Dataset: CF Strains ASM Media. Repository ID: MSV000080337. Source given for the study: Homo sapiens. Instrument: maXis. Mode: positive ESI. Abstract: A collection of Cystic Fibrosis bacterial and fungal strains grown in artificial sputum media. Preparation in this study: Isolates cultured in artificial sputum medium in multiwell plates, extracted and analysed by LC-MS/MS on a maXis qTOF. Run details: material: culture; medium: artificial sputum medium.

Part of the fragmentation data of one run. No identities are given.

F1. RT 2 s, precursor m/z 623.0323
Product m/z	I
393.971	256
395.964	79
413.977	117
415.972	116
455.987	203
457.980	102
475.995	225
476.993	76
477.991	386
478.987	115
540.006	999
541.008	120
558.018	361
623.033	959

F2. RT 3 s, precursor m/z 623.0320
Product m/z	I
247.928	66
331.956	124
336.954	63
351.963	67
393.971	175
413.976	112
415.971	108
455.989	205
475.995	188
477.988	384
540.006	946
541.012	103
558.017	375
623.032	999

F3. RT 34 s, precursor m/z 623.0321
Product m/z	I
248.983	86
351.958	79
393.972	270
413.976	114
415.972	170
455.990	201
457.986	111
475.991	201
477.989	323
540.006	860
541.006	157
558.016	326
559.010	74
623.032	999

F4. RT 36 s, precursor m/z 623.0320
Product m/z	I
125.992	105
331.955	97
351.963	104
393.971	258
395.962	93
413.977	163
415.971	203
455.990	185
475.992	163
477.991	356
540.005	999
541.010	164
558.017	238
623.032	908

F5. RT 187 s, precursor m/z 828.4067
Product m/z	I
136.071	127
207.097	168
242.150	273
243.151	125
313.223	135
341.144	129
342.226	151
488.195	999
489.201	361
587.264	164
588.268	234
652.052	138
682.355	129
828.417	400

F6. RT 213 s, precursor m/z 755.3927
Product m/z	I
86.095	166
195.076	153
211.144	144
212.104	537
229.154	999
230.157	222
343.191	144
395.197	146
423.228	254
440.250	395
440.349	164
441.268	180
616.274	144
635.855	168

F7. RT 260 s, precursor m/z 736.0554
Product m/z	I
136.080	137
158.017	127
202.129	133
233.160	116
249.126	122
281.062	116
314.205	125
360.125	144
538.840	156
541.187	146
624.612	139
644.014	999
645.015	146
646.192	122

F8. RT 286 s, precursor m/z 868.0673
Product m/z	I
135.138	143
193.004	125
247.046	999
248.051	306
261.037	145
415.254	120
505.074	127
528.768	131
592.533	134
642.911	118
644.015	394
644.102	129
651.016	159
773.024	134

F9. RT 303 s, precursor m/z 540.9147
Product m/z	I
152.999	435
200.954	205
202.952	144
210.068	290
352.949	568
353.949	196
354.947	999
356.941	123
379.032	963
380.035	271
381.031	927
382.036	274
538.916	213
540.915	384

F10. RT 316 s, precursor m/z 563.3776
Product m/z	I
85.925	123
118.105	133
127.018	109
161.080	115
162.038	133
179.052	151
333.194	113
347.184	111
353.334	145
359.047	117
377.058	151
516.259	135
528.325	121
563.373	999

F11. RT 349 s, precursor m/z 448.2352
Product m/z	I
105.070	198
107.085	281
109.100	125
129.106	121
131.010	111
133.064	999
134.068	305
149.010	133
174.018	135
250.801	123
271.029	131
285.684	142
319.165	109
446.242	170

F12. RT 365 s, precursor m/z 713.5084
Product m/z	I
97.100	59
152.190	58
280.262	96
281.132	58
282.279	312
283.280	80
296.206	63
299.305	999
300.309	421
301.293	55
337.135	59
413.886	56
437.193	290
438.193	117

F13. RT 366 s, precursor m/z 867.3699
Product m/z	I
178.114	20
382.216	20
417.201	20
437.196	85
438.204	38
453.167	999
454.171	313
455.169	125
456.175	27
755.986	21

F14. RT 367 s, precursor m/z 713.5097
Product m/z	I
81.069	89
99.080	85
110.072	113
120.965	109
147.122	109
280.266	100
282.277	152
299.306	999
300.312	285
302.184	138
326.968	95
366.144	91
437.195	323
438.197	172

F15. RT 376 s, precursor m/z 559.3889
Product m/z	I
146.094	116
164.931	154
218.224	119
233.184	116
270.188	302
272.200	999
272.253	121
273.204	311
274.187	132
279.189	112
285.180	108
288.195	963
289.199	376
426.182	121

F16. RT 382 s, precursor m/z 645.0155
Product m/z	I
86.097	435
87.042	328
174.992	328
175.127	338
195.087	333
209.124	365
234.199	279
337.099	354
413.272	371
533.276	274
573.247	338
606.679	274
609.223	290
645.024	999

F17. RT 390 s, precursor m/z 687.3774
Product m/z	I
129.099	74
171.010	74
183.867	80
294.913	72
317.152	71
323.167	82
335.153	398
336.157	72
353.161	206
409.189	999
410.194	257
411.204	74
413.262	81
595.328	81

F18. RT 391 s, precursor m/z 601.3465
Product m/z	I
224.929	63
227.060	64
240.132	112
282.270	63
297.177	76
319.197	64
320.200	117
322.269	113
323.160	999
324.161	117
325.171	63
339.290	143
341.181	64
357.152	73

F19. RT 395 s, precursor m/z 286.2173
Product m/z	I
159.068	999
162.054	97
172.076	434
173.083	368
175.065	171
177.045	83
183.068	76
184.075	370
185.083	133
186.090	206
187.101	100
198.091	174
284.202	167
286.217	853

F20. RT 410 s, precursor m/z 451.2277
Product m/z	I
124.012	124
180.913	105
184.166	120
291.186	120
304.018	141
332.389	110
360.925	118
361.250	110
362.211	122
366.354	155
374.303	114
384.294	105
387.246	110
451.228	999

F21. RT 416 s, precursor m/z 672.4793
Product m/z	I
128.071	124
129.098	124
283.025	105
286.992	110
319.224	999
319.270	148
320.226	226
321.234	161
371.172	110
376.016	116
376.250	604
377.251	226
387.939	108
503.237	113

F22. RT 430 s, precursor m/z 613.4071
Product m/z	I
309.106	110
313.068	107
313.276	96
315.155	470
317.150	125
317.208	999
318.153	116
318.214	230
321.240	265
322.246	139
323.209	95
337.203	124
354.265	117
528.389	110

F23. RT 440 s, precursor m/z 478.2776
Product m/z	I
137.009	124
142.036	109
152.079	108
177.089	121
185.079	114
195.137	99
199.134	124
222.107	104
247.088	109
267.267	138
310.314	135
320.185	108
341.306	999
478.278	409

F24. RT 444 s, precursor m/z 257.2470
Product m/z	I
70.093	180
104.050	135
107.874	160
130.064	282
146.060	715
147.070	566
158.062	142
158.911	142
175.064	999
186.059	229
188.070	633
189.083	166
200.112	169
216.106	162

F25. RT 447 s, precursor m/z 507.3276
Product m/z	I
85.102	139
105.066	109
124.109	111
136.052	115
142.062	113
199.007	113
253.098	131
269.134	125
367.314	161
381.190	121
407.782	157
422.214	115
461.259	143
507.329	999

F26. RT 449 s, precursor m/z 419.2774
Product m/z	I
80.039	148
107.087	129
139.076	125
149.021	115
157.082	136
162.953	150
164.930	125
214.164	129
240.024	268
293.131	160
307.145	160
316.203	155
389.240	132
419.276	999

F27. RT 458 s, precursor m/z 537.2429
Product m/z	I
149.040	185
152.148	226
164.066	180
183.095	191
199.024	999
200.026	229
239.086	185
310.128	188
321.133	683
322.138	417
368.136	379
393.361	359
443.246	530
537.240	287

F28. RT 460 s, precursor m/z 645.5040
Product m/z	I
206.231	60
252.267	80
267.116	54
301.234	57
311.119	73
331.661	58
337.132	54
343.227	109
345.237	999
345.285	126
346.244	104
347.260	169
379.215	62
473.222	54

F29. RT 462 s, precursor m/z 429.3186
Product m/z	I
102.096	77
131.008	92
135.115	79
140.965	79
181.090	84
202.081	76
203.179	71
311.291	78
337.183	101
339.218	126
340.226	101
345.242	102
427.339	71
429.318	999

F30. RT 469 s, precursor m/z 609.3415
Product m/z	I
104.105	38
133.089	42
162.963	42
184.071	59
213.069	38
255.854	43
269.024	49
367.199	39
373.119	39
425.296	39
467.379	70
469.381	64
595.460	41
609.339	999

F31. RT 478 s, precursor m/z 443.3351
Product m/z	I
82.076	94
141.090	71
152.998	75
157.086	86
164.976	71
180.940	101
209.006	83
210.160	82
216.121	73
296.293	77
340.314	77
405.313	83
441.354	73
443.335	999

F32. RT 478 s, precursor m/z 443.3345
Product m/z	I
112.113	97
145.967	68
151.076	87
171.008	93
179.071	84
211.046	87
226.147	84
255.187	69
257.115	67
282.137	105
317.254	78
338.191	68
341.205	79
443.334	999

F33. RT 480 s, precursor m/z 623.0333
Product m/z	I
289.946	136
331.955	109
393.969	186
413.980	114
415.974	241
455.988	328
475.993	270
477.990	543
478.988	124
540.005	999
541.003	283
558.018	252
559.021	128
623.032	998

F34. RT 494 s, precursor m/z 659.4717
Product m/z	I
136.082	150
185.146	123
198.128	131
241.168	125
260.180	162
379.211	127
433.303	133
495.266	251
500.380	127
519.260	206
546.394	239
551.333	261
607.399	184
659.475	999

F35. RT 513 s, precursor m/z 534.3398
Product m/z	I
86.108	114
113.011	74
156.141	80
213.078	79
222.101	115
245.039	80
254.070	101
275.990	76
315.306	77
366.153	105
400.152	74
422.213	269
423.214	79
534.340	999

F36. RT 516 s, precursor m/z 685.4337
Product m/z	I
86.100	111
176.064	85
184.074	119
217.110	90
314.290	85
326.210	100
372.194	96
380.287	84
610.420	97
665.446	87
681.420	156
682.428	135
682.552	90
685.434	999

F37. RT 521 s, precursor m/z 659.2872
Product m/z	I
137.079	34
140.142	32
188.147	36
264.268	48
439.204	36
495.264	112
551.328	86
573.908	34
582.243	49
583.247	51
607.390	74
639.305	93
657.374	48
659.286	999

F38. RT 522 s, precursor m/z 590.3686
Product m/z	I
169.087	164
216.094	216
217.135	169
223.092	335
234.152	403
262.148	268
278.140	164
280.153	401
358.203	192
418.218	389
530.357	382
534.345	173
588.353	287
590.365	999

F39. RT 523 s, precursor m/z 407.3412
Product m/z	I
95.083	51
111.081	62
123.080	69
125.003	94
149.023	87
150.983	53
180.929	60
182.085	89
184.091	57
195.091	111
211.210	54
237.144	53
405.304	53
407.341	999

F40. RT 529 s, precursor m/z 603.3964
Product m/z	I
137.062	177
221.218	132
223.151	132
263.165	138
287.174	144
325.216	280
332.309	144
377.192	140
382.313	134
448.263	136
500.372	239
521.397	274
543.379	292
603.397	999

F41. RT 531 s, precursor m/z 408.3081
Product m/z	I
83.089	546
94.027	596
95.092	520
111.123	612
138.133	461
150.088	638
162.104	537
164.104	478
182.085	915
250.176	999
264.266	814
295.141	646
406.274	453
406.353	461

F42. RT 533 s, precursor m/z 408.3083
Product m/z	I
124.032	674
129.070	662
131.090	800
136.075	787
147.117	649
155.144	712
182.081	662
184.073	999
196.097	712
206.153	699
228.232	674
235.046	674
293.222	712
343.689	725

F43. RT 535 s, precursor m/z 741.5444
Product m/z	I
120.964	230
164.008	572
184.075	186
264.270	172
368.355	204
558.484	416
559.480	257
577.526	207
603.534	671
604.548	276
682.478	999
683.484	588
685.433	181
741.544	333

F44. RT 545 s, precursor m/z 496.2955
Product m/z	I
124.848	132
131.090	213
140.145	126
154.121	148
195.070	120
195.101	120
207.171	109
211.083	122
214.074	122
236.104	124
306.282	111
455.318	202
463.277	119
496.294	999

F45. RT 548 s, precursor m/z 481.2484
Product m/z	I
93.070	74
155.060	87
159.079	72
193.101	86
235.043	80
247.200	76
254.235	98
273.956	79
275.085	176
286.168	76
366.213	90
425.187	109
441.301	119
481.248	999

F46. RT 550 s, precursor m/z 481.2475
Product m/z	I
98.987	134
147.120	156
193.101	119
201.088	123
208.036	121
208.133	116
229.161	116
309.127	114
391.317	264
405.208	175
425.189	411
441.299	345
459.291	118
481.248	999

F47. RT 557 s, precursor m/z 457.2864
Product m/z	I
93.078	111
123.121	109
135.082	118
137.142	118
283.266	118
289.100	228
290.098	132
314.046	106
345.160	679
346.168	235
350.842	124
401.227	999
402.223	316
457.287	118

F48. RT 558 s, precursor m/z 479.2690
Product m/z	I
81.078	94
119.086	80
125.019	78
133.087	91
135.082	104
140.065	92
195.106	107
292.300	80
322.190	83
325.295	80
343.221	83
403.219	108
441.388	84
479.268	999

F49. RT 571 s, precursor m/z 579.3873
Product m/z	I
87.042	161
109.100	149
200.139	147
256.150	181
309.162	149
310.327	177
313.279	188
465.245	289
497.395	179
537.313	145
538.326	145
545.353	172
577.371	703
579.388	999

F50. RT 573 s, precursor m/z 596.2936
Product m/z	I
115.085	75
116.073	90
138.133	60
260.164	72
305.260	65
310.312	128
323.268	125
327.341	65
341.280	125
497.268	70
497.284	60
498.272	83
594.418	68
596.291	999

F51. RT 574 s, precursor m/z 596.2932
Product m/z	I
95.085	138
115.087	189
116.068	107
217.092	104
274.178	229
310.310	279
311.307	133
323.270	248
324.268	109
341.275	120
353.330	108
497.281	225
594.411	113
596.292	999

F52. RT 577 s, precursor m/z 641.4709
Product m/z	I
177.111	96
189.129	83
207.137	149
208.135	93
234.149	471
262.142	296
278.139	185
280.155	999
281.156	387
298.172	139
302.142	84
322.165	139
477.318	326
639.489	99

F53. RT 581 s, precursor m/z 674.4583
Product m/z	I
123.119	257
264.271	249
279.088	168
293.170	233
294.179	168
311.182	188
326.340	330
352.354	447
505.272	241
559.337	200
671.483	231
672.448	522
672.625	168
674.461	999

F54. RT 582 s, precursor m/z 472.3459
Product m/z	I
107.051	194
109.071	138
125.021	148
125.060	470
125.090	142
135.050	264
151.925	148
153.054	999
171.065	422
190.085	144
207.105	136
336.799	144
360.215	577
361.225	136

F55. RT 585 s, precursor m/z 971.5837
Product m/z	I
101.095	142
184.065	153
259.169	644
260.175	326
303.079	138
345.198	166
414.210	151
467.204	140
639.418	160
897.488	180
898.543	164
938.588	173
968.615	133
971.587	999

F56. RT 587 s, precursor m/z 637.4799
Product m/z	I
206.121	454
223.144	766
251.137	548
264.268	493
269.150	693
317.185	645
335.198	730
335.270	527
353.211	951
363.264	699
381.276	999
441.294	448
465.330	957
477.320	826

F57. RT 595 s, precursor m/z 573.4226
Product m/z	I
149.059	122
177.087	175
219.112	134
223.076	131
241.071	289
247.104	233
331.236	179
332.217	133
359.230	322
363.170	133
377.241	248
460.268	181
461.297	341
573.426	999

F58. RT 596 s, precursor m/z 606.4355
Product m/z	I
235.132	594
258.151	665
276.159	999
277.162	346
282.280	241
304.153	394
322.167	972
336.186	275
337.191	248
434.289	557
494.307	250
603.400	241
604.408	282
606.435	767

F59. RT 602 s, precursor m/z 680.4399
Product m/z	I
193.091	258
221.082	309
222.087	204
239.091	721
257.104	237
477.317	276
495.272	172
551.319	177
567.316	155
619.422	181
620.414	177
677.416	498
678.417	291
680.442	999

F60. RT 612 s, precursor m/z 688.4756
Product m/z	I
123.112	55
251.092	121
308.149	83
309.150	68
325.169	56
549.487	219
550.495	69
551.496	70
576.345	77
628.457	146
632.446	67
685.438	100
686.448	215
688.474	999
